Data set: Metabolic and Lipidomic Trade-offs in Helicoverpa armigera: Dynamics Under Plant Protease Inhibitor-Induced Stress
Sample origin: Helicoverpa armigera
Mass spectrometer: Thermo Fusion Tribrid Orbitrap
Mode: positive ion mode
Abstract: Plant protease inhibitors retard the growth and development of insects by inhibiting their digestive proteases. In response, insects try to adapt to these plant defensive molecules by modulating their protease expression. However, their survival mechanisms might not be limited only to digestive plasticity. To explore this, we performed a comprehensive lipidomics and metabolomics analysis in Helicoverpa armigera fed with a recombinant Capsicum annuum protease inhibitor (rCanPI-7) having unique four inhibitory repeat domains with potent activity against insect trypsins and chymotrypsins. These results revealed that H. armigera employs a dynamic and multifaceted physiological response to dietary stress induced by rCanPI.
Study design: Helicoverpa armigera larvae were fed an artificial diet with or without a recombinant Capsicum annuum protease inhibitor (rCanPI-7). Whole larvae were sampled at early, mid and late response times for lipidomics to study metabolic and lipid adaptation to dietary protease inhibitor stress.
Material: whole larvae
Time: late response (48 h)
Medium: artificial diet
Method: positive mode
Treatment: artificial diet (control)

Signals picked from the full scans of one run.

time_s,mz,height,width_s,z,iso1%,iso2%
522,485.455,8.0e4,11,-,-,-
522,431.198,7.0e4,9,-,-,-
522,605.461,6.9e4,15,-,-,-
522,579.484,5.0e4,19,-,-,-
524,647.508,6.0e5,15,1,37,8
524,740.562,4.1e5,16,1,45,11
524,756.512,1.9e5,24,1,42,-
524,806.491,7.8e4,16,-,-,-
524,874.538,7.8e4,18,1,88,-
524,767.516,6.6e4,18,2,93,-
524,278.217,6.1e4,42,-,-,-
524,811.542,5.6e4,32,-,-,-
524,714.502,5.1e4,24,1,47,-
526,661.511,1.2e5,18,1,54,-
526,654.526,4.4e4,22,-,-,-
528,419.312,4.3e5,35,1,30,-
528,745.502,4.9e4,49,1,49,-
528,469.326,4.6e4,35,-,-,-
530,671.481,1.9e5,37,1,56,-
530,553.479,1.1e5,24,1,44,-
530,734.573,8.6e4,16,1,43,-
530,709.568,7.0e4,16,1,54,-
530,723.489,5.5e4,24,2,91,-
530,596.448,5.2e4,7,-,-,-
530,717.548,4.4e4,16,-,-,-
531,574.373,9.0e5,13,1,32,6
531,468.474,7.0e5,15,1,32,6
531,740.518,2.1e5,20,1,36,-
531,663.526,1.7e5,11,1,43,-
531,591.400,1.5e5,11,1,36,-
531,454.495,1.3e5,16,1,34,-
531,296.228,1.2e5,22,-,-,-
531,511.488,6.3e4,26,-,-,-
531,600.552,4.4e4,13,-,-,-
533,297.276,4.8e5,15,1,21,-
533,689.542,4.5e5,11,1,45,10
533,441.294,3.2e5,31,1,31,-
533,579.495,2.9e5,22,1,48,-
533,826.533,2.4e5,15,1,50,17
533,265.251,1.0e5,16,-,-,-
533,423.282,9.5e4,22,-,-,-
533,409.327,9.0e4,20,-,-,-
533,706.540,8.5e4,18,-,-,-
533,743.562,6.2e4,16,-,-,-
533,618.541,5.6e4,11,-,-,-
533,507.416,5.4e4,11,-,-,-
533,782.492,4.4e4,20,-,-,-
533,945.559,4.2e4,28,-,-,-
535,403.352,3.6e5,13,1,29,-
535,536.500,3.1e5,15,1,41,-
535,760.590,1.8e5,20,1,49,-
535,659.508,1.2e5,20,1,35,-
535,806.468,5.6e4,13,1,43,-
537,687.526,7.2e5,13,1,45,-
537,398.396,1.6e5,15,1,34,-
537,393.333,1.5e5,13,-,-,-
537,566.885,1.0e5,68,-,-,-
537,464.427,5.1e4,24,-,-,-
537,701.476,4.6e4,26,2,128,-
539,398.342,2.9e5,16,1,38,7
539,786.523,1.4e5,15,1,48,-
539,936.613,1.1e5,11,1,66,25
539,778.554,9.3e4,13,1,37,-
539,709.508,7.8e4,11,1,44,-
539,571.490,6.5e4,16,-,-,-
539,941.569,6.0e4,13,-,-,-
541,670.463,1.3e5,11,1,36,-
542,689.518,3.9e5,15,1,40,9
542,752.517,1.7e5,18,1,46,-
542,760.486,1.5e5,13,1,56,-
542,657.451,4.1e4,28,-,-,-
544,802.533,5.2e5,17,1,52,-
544,820.601,4.6e5,13,1,50,15
544,716.562,2.2e5,13,1,45,-
544,597.505,2.1e5,26,1,30,-
544,500.464,1.2e5,24,1,31,-
544,475.426,1.0e5,11,1,38,-
544,488.391,7.4e4,17,-,-,-
544,721.518,6.4e4,15,-,-,-
544,745.581,5.0e4,17,-,-,-
544,420.402,5.0e4,29,-,-,-
544,679.464,4.9e4,29,-,-,-
544,775.529,4.3e4,15,-,-,-
544,761.547,4.3e4,35,-,-,-
546,551.463,6.1e5,31,1,38,-
546,445.364,1.3e5,15,1,43,-
546,493.437,8.6e4,13,1,34,-
546,533.429,7.3e4,13,-,-,-
546,676.487,7.2e4,18,1,59,-
546,777.544,5.9e4,35,-,-,-
546,528.474,5.7e4,11,-,-,-
546,747.596,4.7e4,24,-,-,-
548,547.516,1.6e5,11,1,36,-
548,485.357,6.9e4,24,-,-,-
548,649.523,6.4e4,15,-,-,-
548,505.421,4.7e4,18,-,-,-
550,591.455,6.3e5,31,1,35,-
550,610.463,2.6e5,13,1,45,-
550,505.286,1.5e5,11,1,33,-
550,615.419,1.1e5,15,-,-,-
550,463.375,7.0e4,28,-,-,-
550,431.385,6.6e4,11,-,-,-
552,742.578,4.7e5,13,1,44,12
552,736.486,3.6e5,13,1,42,-
552,747.533,1.5e5,15,1,58,-
552,639.453,1.4e5,46,-,-,-
552,637.510,1.3e5,24,1,54,-
552,545.414,6.9e4,15,-,-,-
552,639.526,6.3e4,33,-,-,-
552,522.313,5.8e4,13,-,-,-
552,633.445,5.7e4,28,1,52,-
552,523.432,4.8e4,22,-,-,-
552,476.406,4.6e4,9,-,-,-
552,725.551,4.2e4,20,-,-,-
552,359.349,4.2e4,22,-,-,-
552,569.473,4.2e4,20,-,-,-
553,442.401,3.3e5,13,1,33,-
553,407.385,2.9e5,15,1,36,-
553,528.435,1.7e5,13,-,-,-
553,595.407,1.7e5,13,1,34,-
553,488.443,1.5e5,33,1,37,-
553,498.898,1.3e5,71,-,-,-
553,707.440,9.8e4,37,1,39,-
553,343.297,8.9e4,11,-,-,-
553,760.544,8.6e4,40,-,-,-
553,599.424,8.2e4,13,-,-,-
553,573.426,7.9e4,13,-,-,-
553,640.546,7.5e4,33,-,-,-
553,283.240,6.7e4,7,-,-,-
553,624.843,6.5e4,50,-,-,-
553,503.403,6.4e4,9,-,-,-
553,257.224,6.2e4,9,-,-,-
553,589.479,6.0e4,28,-,-,-
553,354.370,5.7e4,18,-,-,-
553,575.365,5.7e4,7,-,-,-
553,775.427,5.6e4,44,-,-,-
553,772.588,5.1e4,28,-,-,-
553,357.312,5.0e4,15,-,-,-
553,507.355,4.9e4,9,-,-,-
553,492.881,4.3e4,51,-,-,-
555,529.432,5.1e5,15,1,37,9
555,540.423,1.9e5,15,1,34,-
555,516.437,1.4e5,11,1,38,-
555,506.453,1.3e5,15,1,33,-
555,800.516,1.1e5,17,1,50,-
555,339.302,9.0e4,11,-,-,-
555,667.411,7.5e4,15,1,40,-
555,724.484,6.4e4,22,-,-,-
555,325.286,6.3e4,11,-,-,-
555,271.240,5.9e4,9,-,-,-
555,729.574,5.6e4,13,1,65,-
555,649.510,5.4e4,13,-,-,-
555,991.766,5.2e4,9,-,-,-
555,273.219,4.2e4,7,-,-,-
557,434.303,1.4e5,13,1,31,-
557,429.348,1.2e5,11,-,-,-
557,424.412,8.3e4,13,-,-,-
557,582.469,7.1e4,28,-,-,-
557,479.526,6.6e4,13,-,-,-
557,503.446,4.3e4,9,-,-,-
559,541.563,4.4e5,15,1,35,-
559,653.437,1.7e5,13,1,42,-
559,732.513,9.6e4,22,-,-,-
559,407.287,9.5e4,17,-,-,-
559,366.370,8.9e4,13,-,-,-
559,619.476,8.3e4,26,-,-,-
559,609.504,8.0e4,22,-,-,-
559,702.859,7.3e4,53,-,-,-
559,770.529,7.3e4,24,1,40,-
559,609.488,6.8e4,28,-,-,-
559,855.493,5.9e4,15,-,-,-
559,577.441,5.9e4,28,-,-,-
559,715.534,5.0e4,18,-,-,-
559,833.511,4.8e4,13,-,-,-
559,770.846,4.8e4,51,-,-,-
559,334.301,4.3e4,61,-,-,-
559,572.484,4.2e4,18,-,-,-
561,649.497,8.7e5,15,1,39,9
561,803.595,3.9e5,29,1,31,-
561,644.542,3.3e5,13,1,39,-
561,758.528,3.0e5,20,-,-,-
561,850.538,1.8e5,15,1,46,-
561,615.364,1.6e5,31,1,54,-
561,698.494,1.2e5,9,1,43,-
561,900.553,9.4e4,19,1,59,-
561,470.381,6.6e4,9,-,-,-
561,697.474,6.4e4,13,-,-,-
561,917.433,4.7e4,11,-,-,-
561,665.471,4.2e4,13,-,-,-
561,599.877,4.2e4,51,-,-,-
563,631.476,2.1e5,11,1,33,-
563,990.659,6.4e4,7,-,-,-
563,578.508,6.0e4,15,-,-,-
563,761.586,5.6e4,22,-,-,-
563,859.527,5.0e4,11,-,-,-
563,627.514,4.7e4,11,-,-,-
565,368.386,9.0e5,15,1,30,-
565,876.554,2.6e5,22,1,48,15
565,556.417,7.8e4,11,-,-,-
565,881.509,5.2e4,17,-,-,-
566,647.481,7.6e5,13,1,39,-
566,670.557,7.0e5,17,1,43,9
566,661.524,4.5e5,17,1,43,-
566,642.526,3.7e5,13,1,42,-
566,395.386,3.3e5,15,1,26,-
566,559.470,3.0e5,40,-,-,-
566,720.536,2.1e5,13,1,50,-
566,726.503,1.0e5,13,1,49,-
566,635.520,9.6e4,24,-,-,-
566,691.487,9.1e4,20,1,58,-
566,615.535,8.7e4,15,-,-,-
566,482.526,7.9e4,13,-,-,-
566,421.326,7.6e4,19,-,-,-
566,652.510,7.5e4,22,-,-,-
566,568.453,7.4e4,11,-,-,-
566,725.490,6.8e4,13,-,-,-
566,653.530,6.8e4,17,-,-,-
566,517.340,5.3e4,9,-,-,-
566,552.193,4.4e4,7,-,-,-
566,590.472,4.3e4,18,-,-,-
566,621.389,4.3e4,11,-,-,-
566,414.427,4.3e4,15,-,-,-
568,655.487,3.7e5,22,1,39,11
568,647.533,3.0e5,11,1,44,-
568,822.557,2.0e5,22,1,47,28
568,607.541,1.5e5,11,1,45,-
568,417.367,1.3e5,15,-,-,-
568,625.551,1.1e5,11,1,61,-
568,615.495,1.1e5,15,1,46,-
568,697.567,5.7e4,22,-,-,-
568,497.537,5.2e4,9,-,-,-
568,448.412,5.2e4,7,-,-,-
568,587.424,5.0e4,28,-,-,-
568,782.528,4.9e4,13,-,-,-
568,601.466,4.6e4,13,-,-,-
568,628.459,4.5e4,35,-,-,-
568,596.511,4.3e4,9,-,-,-
570,668.543,5.4e5,17,1,46,-
570,695.506,5.0e5,15,1,42,8
570,691.534,4.5e5,15,1,43,-
570,766.533,3.9e5,13,1,52,-
570,419.349,1.2e5,11,-,-,-
570,763.492,1.0e5,11,-,-,-
570,689.471,7.6e4,13,-,-,-
570,616.416,6.7e4,9,-,-,-
570,797.545,6.4e4,19,-,-,-
570,651.535,5.6e4,9,-,-,-
570,762.559,5.6e4,15,-,-,-
570,312.163,5.1e4,132,-,-,-
570,309.204,5.0e4,17,-,-,-
570,710.571,4.9e4,19,-,-,-
570,547.431,4.4e4,31,-,-,-
570,768.512,4.4e4,7,1,74,-
572,794.529,3.2e5,15,1,48,-
572,785.512,1.4e5,16,-,-,-
572,686.471,1.3e5,9,1,43,-
572,640.563,1.2e5,18,-,-,-
572,786.500,9.3e4,11,1,54,-
572,645.466,8.7e4,30,1,43,-
572,777.579,8.0e4,26,-,-,-
572,567.578,6.9e4,15,-,-,-
572,695.552,6.5e4,11,-,-,-
572,598.448,6.2e4,19,-,-,-
572,831.479,6.0e4,11,-,-,-
572,428.381,5.9e4,24,-,-,-
572,637.346,4.3e4,17,-,-,-
574,605.526,1.7e5,15,-,-,-
574,627.456,1.1e5,24,-,-,-
574,573.484,7.3e4,9,-,-,-
574,949.405,5.0e4,7,-,-,-
574,461.359,4.6e4,7,-,-,-
576,645.518,5.7e5,13,1,45,-
576,653.472,2.6e5,17,-,-,-
576,764.577,2.3e5,13,-,-,-
576,750.502,1.6e5,15,-,-,-
576,614.568,1.6e5,15,-,-,-
578,729.524,1.0e6,11,-,-,-
578,716.522,6.0e5,29,-,-,-
578,703.536,5.2e5,15,1,56,-
578,784.509,4.1e5,15,-,-,-
578,430.911,4.0e5,51,-,-,-
578,762.525,3.4e5,11,1,43,-
578,630.477,2.8e5,11,-,-,-
578,759.535,2.7e5,13,-,-,-
578,555.353,2.6e5,13,-,-,-
578,413.263,2.5e5,62,-,-,-
578,742.537,2.5e5,11,-,-,-
578,793.496,2.4e5,11,1,71,-
578,654.476,2.4e5,11,-,-,-
578,482.492,2.3e5,15,-,-,-
578,787.600,2.1e5,29,-,-,-
578,613.622,1.9e5,16,-,-,-
578,438.378,1.8e5,13,-,-,-
578,634.874,1.8e5,13,-,-,-
578,309.241,1.8e5,11,-,-,-
578,512.415,1.7e5,11,-,-,-
578,305.267,1.7e5,406,-,-,-
578,291.194,1.6e5,18,-,-,-
578,523.434,1.6e5,11,-,-,-
578,549.451,1.6e5,22,-,-,-
578,226.950,1.5e5,62,-,-,-
578,785.690,1.5e5,13,-,-,-
578,709.569,1.5e5,17,-,-,-
578,434.396,1.5e5,9,-,-,-
578,692.833,1.4e5,15,-,-,-
578,690.505,1.4e5,9,-,-,-
578,489.312,1.4e5,66,2,75,-
578,745.499,1.2e5,13,-,-,-
578,540.461,1.2e5,11,-,-,-
578,556.856,1.1e5,59,-,-,-
579,663.530,6.8e5,11,1,59,-
579,512.473,6.2e5,9,1,38,-
579,512.539,4.7e5,14,-,-,-
579,509.081,4.5e5,5,-,-,-
579,515.962,4.2e5,7,-,-,-
579,712.491,4.0e5,14,-,-,-
579,284.331,1.6e5,9,-,-,-
579,784.489,1.5e5,13,-,-,-
579,648.518,1.5e5,13,-,-,-
579,560.473,1.4e5,35,-,-,-
579,420.882,1.2e5,68,-,-,-
579,533.455,1.2e5,31,-,-,-
579,577.365,1.2e5,33,-,-,-
579,699.542,1.1e5,24,1,59,-
579,467.298,1.1e5,75,2,74,-
579,313.235,9.7e4,78,-,-,-
579,681.482,8.4e4,33,-,-,-
579,664.454,7.8e4,40,-,-,-
579,815.478,7.7e4,15,-,-,-
579,621.446,7.5e4,29,-,-,-
581,689.546,9.1e5,13,1,46,11
581,513.483,7.9e5,14,-,-,-
581,762.507,7.0e5,11,1,46,-
581,1045.982,4.3e5,9,1,70,-
581,395.349,3.7e5,5,-,-,-
581,711.528,2.3e5,22,-,-,-
581,511.326,2.2e5,20,-,-,-
581,412.414,2.0e5,13,-,-,-
581,533.338,1.2e5,59,-,-,-
581,311.257,9.8e4,57,-,-,-
581,641.473,7.1e4,18,-,-,-
583,516.440,7.1e5,13,1,27,-
583,521.396,3.0e5,11,-,-,-
583,602.408,2.6e5,16,-,-,-
585,844.507,8.8e4,16,-,-,-
586,608.488,2.8e5,18,1,60,-
586,772.549,2.7e5,22,1,62,-
586,469.365,2.2e5,9,-,-,-
586,554.455,9.5e4,13,-,-,-
586,619.434,7.5e4,15,-,-,-
588,453.334,6.2e5,13,-,-,-
588,782.470,4.9e5,13,1,43,-
588,613.443,2.6e5,20,1,42,-
588,366.373,2.5e5,15,1,35,-
588,850.457,2.2e5,7,-,-,-
588,942.849,2.0e5,5,-,-,-
588,449.360,1.9e5,15,-,-,-
588,700.518,1.7e5,16,-,-,-
588,655.478,1.6e5,13,-,-,-
588,651.518,1.3e5,11,-,-,-
588,918.446,1.1e5,15,1,63,-
588,465.142,8.0e4,50,-,-,-
588,628.553,6.0e4,11,-,-,-
590,427.378,4.5e5,16,-,-,-
590,428.381,2.1e5,11,-,-,-
590,650.504,1.5e5,9,-,-,-
590,475.389,1.3e5,11,-,-,-
590,680.480,1.2e5,39,-,-,-
590,340.357,1.2e5,15,-,-,-
590,619.505,1.1e5,11,-,-,-
590,444.404,9.5e4,17,-,-,-
590,490.425,9.3e4,41,-,-,-
590,485.303,8.3e4,9,-,-,-
590,475.378,8.3e4,11,-,-,-
590,584.474,7.6e4,41,-,-,-
590,556.442,7.4e4,37,-,-,-
590,315.253,6.9e4,17,-,-,-
590,482.456,5.9e4,15,-,-,-
590,762.561,5.7e4,28,-,-,-
590,448.391,5.7e4,16,-,-,-
590,779.563,5.3e4,16,-,-,-
592,760.489,9.6e5,15,1,49,-
592,776.520,6.2e5,20,1,47,-
592,605.474,5.3e5,33,1,39,-
592,826.536,3.2e5,18,1,66,-
592,644.546,1.5e5,13,-,-,-
592,574.452,1.3e5,15,-,-,-
592,720.540,1.3e5,13,-,-,-
592,538.447,9.3e4,13,-,-,-
592,635.525,7.9e4,13,-,-,-
592,307.190,7.0e4,7,-,-,-
592,545.417,5.8e4,9,-,-,-
592,543.402,5.6e4,11,-,-,-
594,575.466,1.0e6,15,1,37,12
594,597.449,6.4e5,15,1,48,-
594,469.328,5.8e5,16,1,36,-
594,496.509,4.8e5,17,1,33,-
594,857.515,3.2e5,7,1,50,-
594,717.526,2.4e5,18,1,38,-
594,780.500,2.4e5,11,-,-,-
